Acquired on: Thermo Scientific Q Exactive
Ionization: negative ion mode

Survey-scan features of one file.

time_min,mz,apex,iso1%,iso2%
3.01,555.305,6.7e5,-,-
3.01,172.040,6.6e5,-,-
3.01,723.401,4.0e5,-,-
3.01,508.340,3.7e5,35,-
3.01,620.334,3.4e5,39,-
3.01,608.300,2.7e5,34,-
3.01,87.045,2.6e5,-,-
3.01,580.320,2.3e5,45,-
3.01,319.150,1.7e5,-,-
3.01,557.354,1.5e5,-,-
3.01,594.341,1.5e5,-,-
3.01,514.672,1.3e5,-,-
3.01,560.276,1.3e5,-,-
3.01,708.444,1.1e5,-,-
3.01,639.308,1.1e5,-,-
3.01,950.531,1.1e5,-,-
3.01,709.275,9.8e4,-,-
3.01,485.091,9.5e4,-,-
3.01,561.333,6.2e5,21,-
3.01,604.323,4.9e5,-,-
3.01,933.532,2.9e5,-,-
3.01,498.263,2.8e5,-,-
3.01,502.282,2.2e5,-,-
3.01,508.248,2.1e5,-,-
3.01,951.542,2.0e5,-,-
3.01,652.382,1.7e5,-,-
3.01,570.340,1.7e5,-,-
3.01,618.341,1.5e5,-,-
3.01,557.302,1.5e5,-,-
3.01,433.235,1.2e5,-,-
3.01,610.316,1.2e5,-,-
3.01,576.285,1.1e5,-,-
3.01,685.275,1.1e5,-,-
3.01,315.181,1.0e5,-,-
3.01,696.374,1.0e5,-,-
3.01,522.252,1.0e5,-,-
3.01,838.559,9.5e4,-,-
3.01,628.324,9.3e4,-,-
3.02,584.356,7.4e5,42,-
3.02,533.301,6.5e5,-,-
3.02,568.361,4.5e5,-,-
3.02,204.066,2.1e5,-,-
3.02,656.369,1.6e5,-,-
3.02,466.293,1.2e5,-,-
3.02,682.358,1.2e5,-,-
3.02,224.165,1.1e5,-,-
3.02,506.324,1.0e5,-,-
3.02,506.232,1.0e5,-,-
3.03,544.316,2.5e5,-,-
3.03,158.082,2.2e5,-,-
3.03,146.028,1.3e5,-,-
3.03,241.108,1.2e5,-,-
3.03,229.144,1.1e5,-,-
3.03,152.035,1.0e5,-,-
3.03,137.024,9.9e4,-,-
3.03,604.298,3.3e5,33,-
3.03,531.282,2.0e5,-,-
3.03,598.372,1.5e5,-,-
3.03,329.189,1.0e5,-,-
3.04,75.008,6.6e5,-,-
3.04,556.298,6.1e5,-,-
3.04,557.323,2.9e5,-,-
3.04,462.285,2.9e5,30,-
3.04,255.141,1.5e5,-,-
3.04,635.319,1.4e5,-,-
3.04,534.304,1.3e5,-,-
3.04,231.077,1.2e5,-,-
3.04,552.329,1.2e5,-,-
3.04,216.051,1.2e5,-,-
3.04,245.139,1.1e5,-,-
3.04,301.166,1.0e5,-,-
3.04,200.075,1.0e5,-,-
3.04,239.032,9.2e4,-,-
3.04,159.056,2.1e5,-,-
3.04,468.217,2.1e5,-,-
3.05,108.996,1.9e5,-,-
3.05,131.035,1.4e5,-,-
3.05,428.185,9.6e4,-,-
3.05,179.038,6.8e5,-,-
3.05,464.301,5.8e5,36,-
3.05,307.112,1.7e5,-,-
3.05,190.054,1.2e5,-,-
3.05,203.093,1.0e5,-,-
3.05,273.171,9.6e4,-,-
3.06,178.051,1.4e5,-,-
3.06,173.004,4.0e5,-,-
3.07,99.008,2.5e5,-,-
3.07,398.104,1.0e5,-,-
3.08,167.035,1.1e5,-,-
3.08,110.024,9.6e4,-,-
3.08,250.019,9.3e4,-,-
3.09,294.032,2.0e5,-,-
3.09,175.001,1.7e5,-,-
3.10,73.029,6.9e5,-,-
3.10,96.970,6.2e5,-,-
3.10,249.027,1.7e5,-,-
3.10,317.161,1.0e5,-,-
3.11,136.891,6.2e5,-,-
3.11,258.055,4.5e5,12,-
3.11,345.087,4.5e5,16,-
